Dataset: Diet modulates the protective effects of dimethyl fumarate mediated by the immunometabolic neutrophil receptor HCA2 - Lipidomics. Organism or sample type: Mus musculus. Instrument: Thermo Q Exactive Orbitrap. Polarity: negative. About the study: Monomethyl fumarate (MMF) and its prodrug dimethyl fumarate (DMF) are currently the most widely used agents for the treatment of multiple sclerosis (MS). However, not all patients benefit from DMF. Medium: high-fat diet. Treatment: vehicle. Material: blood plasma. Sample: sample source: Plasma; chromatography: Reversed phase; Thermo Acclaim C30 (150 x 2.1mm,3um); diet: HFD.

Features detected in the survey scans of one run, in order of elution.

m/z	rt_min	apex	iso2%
734.5001	14.21	1.2e5	-
1142.5174	14.21	1.1e5	-
786.6056	14.21	8.8e4	-
869.6825	14.21	8.7e4	-
1278.4901	14.21	6.7e4	-
1118.5779	14.21	6.3e4	-
880.5724	14.21	6.1e4	-
976.6344	14.21	5.6e4	-
1186.5656	14.21	5.2e4	-
1261.7815	14.21	4.4e4	-
1044.6192	14.21	3.7e4	-
1254.5527	14.21	3.5e4	-
908.6443	14.25	2.9e5	-
1074.5304	14.25	1.7e5	20
1193.7953	14.25	1.7e5	26
914.6154	14.25	1.4e5	15
982.6028	14.25	9.9e4	-
1050.5906	14.25	8.3e4	-
1210.5049	14.25	7.9e4	29
1147.7877	14.25	7.3e4	-
1346.4766	14.25	5.0e4	-
676.5922	14.25	4.0e4	-
910.6586	14.27	8.0e5	-
892.6481	14.27	4.8e5	-
906.5886	14.27	3.1e5	17
974.5761	14.27	1.9e5	19
1042.5643	14.27	1.5e5	21
978.6465	14.27	1.5e5	-
1110.5514	14.27	1.1e5	22
1046.6344	14.27	9.7e4	-
960.6359	14.27	8.1e4	-
1178.5408	14.27	7.5e4	-
1114.6219	14.27	7.4e4	-
1028.6246	14.27	6.2e4	-
1246.5267	14.27	5.8e4	-
966.7004	14.27	5.0e4	-
1096.6126	14.27	4.6e4	-
922.6552	14.27	4.3e4	-
1314.5150	14.27	4.1e4	-
1164.5999	14.27	4.1e4	-
1318.5832	14.27	3.8e4	-
840.6611	14.30	5.0e5	-
794.6554	14.30	2.3e5	16
875.6913	14.30	1.2e5	-
830.6339	14.30	8.8e4	-
1182.6091	14.30	6.1e4	-
850.6371	14.30	5.4e4	-
748.5327	14.30	5.3e4	-
854.6753	14.30	4.9e4	-
1250.5965	14.30	4.1e4	-
1494.9085	14.30	3.5e4	-
940.6751	14.34	1.7e5	16
1008.6639	14.34	4.8e4	-
872.6873	14.37	7.6e5	17
826.6817	14.37	5.1e5	17
1225.8202	14.37	1.5e5	31
1179.8152	14.37	9.0e4	-
889.6777	14.37	8.7e4	-
1293.8069	14.37	3.8e4	-
876.6294	14.37	3.7e4	-
865.6613	14.37	3.6e4	-
534.9274	14.39	1.4e5	-
670.9040	14.39	1.1e5	-
1392.4787	14.39	7.5e4	-
714.8471	14.39	7.0e4	-
510.8830	14.39	6.1e4	-
782.8345	14.39	6.1e4	-
860.8513	14.39	6.0e4	-
810.6497	14.39	5.3e4	-
1200.7984	14.39	5.2e4	-
1460.4707	14.39	4.6e4	-
582.8829	14.39	4.3e4	-
768.9017	14.39	4.0e4	-
1528.4537	14.39	3.7e4	-
565.1280	14.39	3.7e4	-
630.8886	14.39	3.5e4	-
1206.5704	14.39	3.5e4	-
848.5824	14.44	7.5e5	14
866.6316	14.44	7.5e5	-
588.8998	14.44	5.3e5	-
984.5580	14.44	4.3e5	14
916.5703	14.44	4.1e5	15
520.9120	14.44	3.7e5	-
665.3668	14.44	3.7e5	-
675.3955	14.44	3.1e5	-
656.8879	14.44	2.8e5	-
1052.5452	14.44	2.6e5	23
702.5472	14.44	2.3e5	-
1120.5324	14.44	2.3e5	22
724.8758	14.44	2.1e5	-
602.9157	14.44	1.9e5	-
1188.5191	14.44	1.7e5	23
452.9241	14.44	1.5e5	-
1256.5055	14.44	1.4e5	-
742.5786	14.44	1.3e5	-
792.8633	14.44	1.3e5	-
1324.4925	14.44	1.2e5	-
738.8915	14.44	1.1e5	-
934.6195	14.44	1.0e5	-
316.9483	14.44	9.6e4	-
378.1543	14.44	9.0e4	-
311.2024	14.44	9.0e4	-
311.1693	14.44	9.0e4	-
578.8711	14.44	9.0e4	-
339.2007	14.44	8.5e4	-
646.8593	14.44	8.1e4	-
806.8787	14.44	7.6e4	-
841.6163	14.44	7.6e4	-
315.0423	14.44	7.4e4	-
774.5827	14.44	7.1e4	-
466.9397	14.44	6.0e4	-
384.9363	14.44	5.7e4	-
892.4576	14.44	5.3e4	-
632.9267	14.44	5.2e4	-
1202.5373	14.44	5.1e4	-
874.8662	14.44	4.9e4	-
564.9385	14.44	4.8e4	-
928.8383	14.44	4.6e4	-
770.5347	14.44	4.6e4	-
1138.5822	14.44	4.5e4	-
942.8548	14.44	4.3e4	-
1066.5600	14.44	4.3e4	-
998.5755	14.44	4.2e4	-
700.9146	14.44	4.1e4	-
960.4454	14.44	4.1e4	-
1274.5580	14.44	3.8e4	-
605.8905	14.44	3.8e4	-
1134.5494	14.44	3.8e4	-
650.8710	14.44	3.7e4	-
1028.4343	14.44	3.7e4	-
616.9307	14.44	3.7e4	-
838.5560	14.44	3.5e4	-
497.1402	14.44	3.5e4	-
792.6157	14.49	4.9e5	13
754.5773	14.49	1.8e5	-
1387.5641	14.49	8.6e4	33
896.6379	14.49	8.6e4	-
732.5940	14.49	6.9e4	-
665.5061	14.49	5.4e4	-
459.3284	14.49	5.0e4	-
828.5778	14.49	4.9e4	-
1523.5388	14.49	4.3e4	-
429.1520	14.49	3.6e4	-
810.5669	14.49	3.4e4	-
911.6561	14.55	8.1e5	16
814.6443	14.55	7.2e5	-
766.5423	14.55	5.2e5	14
984.7100	14.55	4.7e5	26
979.6389	14.55	4.6e5	17
783.6404	14.55	4.6e5	13
836.6421	14.55	4.4e5	44
768.6385	14.55	4.2e5	13
914.6584	14.55	4.1e5	-
1047.6266	14.55	2.9e5	21
862.5997	14.55	2.9e5	-
1115.6137	14.55	2.4e5	20
796.5508	14.55	2.2e5	-
1183.6016	14.55	1.9e5	23
1052.6975	14.55	1.7e5	-
1251.5875	14.55	1.6e5	-
864.5371	14.55	1.2e5	-
1319.5754	14.55	1.2e5	24
1470.9067	14.55	1.1e5	-
932.5265	14.55	9.8e4	-
982.6460	14.55	9.7e4	-
864.6609	14.55	9.2e4	-
1120.6849	14.55	7.4e4	-
930.5883	14.55	7.1e4	-
1508.9229	14.55	6.9e4	-
1455.5498	14.55	6.1e4	-
860.6009	14.55	5.8e4	-
656.5130	14.55	5.7e4	-
1204.4812	14.55	4.9e4	-
1241.5594	14.55	4.4e4	-
1324.6468	14.55	4.2e4	-
1309.5466	14.55	4.2e4	-
1173.5727	14.55	4.2e4	-
928.5886	14.55	4.1e4	-
1037.5982	14.55	4.0e4	-
1377.5330	14.55	3.7e4	-
901.6224	14.55	3.5e4	-
996.5779	14.55	3.5e4	-
814.5996	14.60	5.8e5	-
940.5698	14.60	5.2e5	17
1008.5579	14.60	4.5e5	-
1076.5449	14.60	3.1e5	-
1016.7290	14.60	2.4e5	19
1144.5323	14.60	2.2e5	-
1212.5198	14.60	1.9e5	-
1280.5065	14.60	1.3e5	-
882.5869	14.60	1.2e5	-
1000.5160	14.60	7.2e4	-
1068.5044	14.60	6.0e4	-
950.5742	14.60	5.7e4	-
930.5404	14.60	4.5e4	-
1234.5971	14.60	3.6e4	-
957.5582	14.60	3.4e4	-
818.6297	14.64	5.6e5	-
962.6491	14.64	1.5e5	-
886.6178	14.64	8.1e4	-
